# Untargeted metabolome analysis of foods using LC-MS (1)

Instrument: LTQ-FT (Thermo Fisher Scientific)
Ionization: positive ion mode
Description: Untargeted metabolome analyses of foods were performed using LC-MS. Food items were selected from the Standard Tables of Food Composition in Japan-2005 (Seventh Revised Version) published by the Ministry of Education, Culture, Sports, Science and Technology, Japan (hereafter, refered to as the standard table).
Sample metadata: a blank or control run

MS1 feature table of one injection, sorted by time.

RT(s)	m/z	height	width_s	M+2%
301	789.155	4.7e3	24	-
301	920.673	2.8e3	20	-
303	690.513	6.2e3	32	-
303	613.791	6.0e3	30	-
303	552.403	4.7e3	12	-
303	518.461	4.5e3	437	-
303	481.132	4.2e3	437	-
303	613.689	3.8e3	439	-
303	552.415	3.5e3	28	-
303	845.074	3.4e3	329	-
303	424.935	3.1e3	20	-
303	482.099	3.1e3	493	-
303	483.720	3.0e3	441	-
303	483.071	3.0e3	247	-
303	479.848	3.0e3	453	-
303	460.339	2.7e3	12	-
303	502.187	2.7e3	10	-
303	450.504	2.7e3	396	-
315	789.122	3.7e3	22	-
319	552.400	3.9e3	30	-
319	424.926	3.4e3	46	-
319	1380.943	3.0e3	26	-
321	436.341	3.0e3	20	-
321	172.170	3.0e3	18	-
323	249.206	3.3e3	30	-
325	690.496	6.4e3	30	-
325	789.135	4.6e3	30	-
331	613.756	3.6e3	11	-
331	789.105	3.3e3	6	-
333	436.341	2.7e3	10	-
335	394.574	3.6e3	44	-
337	690.525	2.8e3	14	-
341	552.391	3.3e3	36	-
341	394.566	2.8e3	10	-
343	613.763	4.8e3	8	-
343	690.480	4.7e3	8	-
347	249.206	3.7e3	54	-
349	552.415	3.9e3	45	-
351	789.162	4.1e3	32	-
353	690.507	5.8e3	8	-
353	789.147	4.0e3	23	-
353	552.411	3.8e3	10	-
353	394.584	2.6e3	18	-
360	789.174	4.3e3	24	-
364	392.287	3.1e3	129	-
364	424.944	3.1e3	36	-
368	613.804	4.9e3	19	-
372	613.806	5.4e3	9	-
375	613.775	3.8e3	28	-
379	613.786	5.6e3	34	-
379	424.934	3.2e3	11	-
381	613.766	2.9e3	19	-
381	690.480	2.7e3	13	-
386	789.131	3.1e3	13	-
390	613.797	5.7e3	25	-
392	552.418	4.0e3	21	-
392	424.939	3.3e3	12	-
396	613.790	4.1e3	20	-
396	249.206	3.6e3	26	-
396	1380.985	2.8e3	14	-
398	789.164	2.8e3	10	-
402	789.180	4.2e3	14	-
402	424.952	3.1e3	20	-
406	613.831	4.2e3	12	-
410	552.422	3.0e3	18	-
412	249.206	3.1e3	14	-
414	690.543	5.7e3	12	-
414	613.820	5.3e3	10	-
414	394.603	2.9e3	24	-
418	424.956	2.9e3	18	-
420	552.436	3.0e3	30	-
424	249.206	2.8e3	10	-
426	690.528	5.2e3	16	-
426	789.167	3.9e3	37	-
426	552.426	3.8e3	16	-
430	613.792	4.4e3	11	-
434	613.816	4.7e3	10	-
434	789.182	3.8e3	13	-
436	394.595	3.0e3	51	-
436	424.948	2.7e3	37	-
436	249.205	2.6e3	37	-
445	325.210	2.7e3	25	-
447	1380.970	2.8e3	19	-
451	392.287	3.1e3	25	-
453	249.206	3.0e3	33	-
465	690.506	5.5e3	20	-
465	690.494	3.4e3	25	-
465	613.773	2.9e3	14	-
467	392.287	3.7e3	138	-
469	436.341	3.9e3	220	-
469	613.822	3.9e3	14	-
469	199.988	2.7e3	60	-
469	424.952	2.6e3	12	-
471	613.797	5.3e3	35	-
475	690.514	6.0e3	18	-
475	613.789	6.0e3	9	-
475	789.149	3.9e3	14	-
475	424.936	3.4e3	9	-
475	1380.967	3.2e3	27	-
477	552.414	3.8e3	64	-
482	613.809	4.9e3	40	-
482	789.175	3.8e3	9	-
487	690.499	6.0e3	14	-
489	325.210	2.8e3	28	-
496	613.764	4.7e3	10	-
496	690.485	4.2e3	14	-
496	552.392	3.1e3	11	-
500	1380.952	3.1e3	29	-
500	394.581	2.7e3	25	-
502	690.501	5.9e3	20	-
502	613.780	5.7e3	34	-
502	552.404	3.4e3	21	-
502	424.928	2.8e3	34	-
502	394.577	2.7e3	19	-
505	249.206	3.0e3	47	-
505	613.770	2.6e3	13	-
509	242.035	3.2e3	138	-
513	613.790	5.8e3	24	-
513	789.145	3.2e3	11	-
513	552.410	3.1e3	20	-
516	552.416	3.7e3	13	-
516	394.586	3.2e3	22	-
516	424.938	3.1e3	20	-
518	690.534	4.2e3	15	-
518	249.206	3.4e3	33	-
520	690.524	5.5e3	17	-
520	613.803	5.2e3	17	-
520	552.423	3.5e3	23	-
520	424.948	3.0e3	15	-
522	613.813	3.6e3	17	-
542	690.499	4.6e3	12	-
542	613.782	4.4e3	18	-
542	789.142	3.4e3	18	-
542	552.403	3.0e3	18	-
553	613.791	6.3e3	34	-
553	789.154	4.9e3	37	-
557	613.766	5.8e3	13	-
557	789.121	4.4e3	11	-
557	552.391	4.0e3	19	-
557	460.329	2.8e3	11	-
559	552.410	3.7e3	23	-
559	424.932	2.7e3	15	-
561	325.210	2.7e3	17	-
563	424.937	3.4e3	47	-
563	249.206	3.0e3	77	-
564	436.341	2.7e3	11	-
566	613.772	5.5e3	25	-
566	552.395	3.7e3	17	-
566	424.925	3.3e3	19	-
568	690.526	6.0e3	15	-
570	613.807	4.3e3	11	-
570	789.176	3.4e3	15	-
576	436.341	3.7e3	12	-
578	690.513	5.9e3	25	-
578	789.153	4.0e3	30	-
578	394.582	2.8e3	27	-
584	424.938	2.9e3	17	-
584	249.205	2.7e3	17	-
585	227.983	2.8e3	19	-
587	552.415	3.6e3	29	-
587	242.035	3.1e3	62	-
587	394.586	2.9e3	25	-
589	552.407	3.2e3	13	-
591	690.484	3.0e3	17	-
599	552.422	3.7e3	31	-
599	424.943	3.2e3	27	-
601	392.287	2.7e3	45	-
602	613.819	5.2e3	14	-
602	690.541	5.0e3	18	-
602	789.188	3.5e3	12	-
602	552.441	3.4e3	14	-
602	424.958	2.7e3	14	-
607	690.528	6.1e3	23	-
607	613.805	5.9e3	23	-
607	789.171	4.2e3	29	-
607	436.341	3.8e3	45	-
607	394.596	3.2e3	25	-
607	424.948	3.2e3	33	-
614	613.777	4.1e3	12	-
618	552.429	4.0e3	31	-
626	613.781	4.7e3	20	-
626	789.140	3.4e3	33	-
626	552.405	3.3e3	29	-
626	394.578	2.8e3	21	-
628	413.265	6.0e3	23	-
640	613.764	5.4e3	8	-
640	789.115	3.6e3	12	-
640	552.391	3.3e3	10	-
644	552.423	3.6e3	37	-
646	613.804	5.4e3	39	-
646	690.524	5.2e3	16	-
646	789.160	3.8e3	30	-
646	394.590	2.8e3	26	-
646	1380.992	2.7e3	12	-
648	613.813	5.2e3	10	-
648	552.433	3.5e3	12	-
650	394.595	3.0e3	34	-
652	690.540	5.5e3	12	-
658	1381.012	2.9e3	43	-
660	424.948	2.9e3	33	-
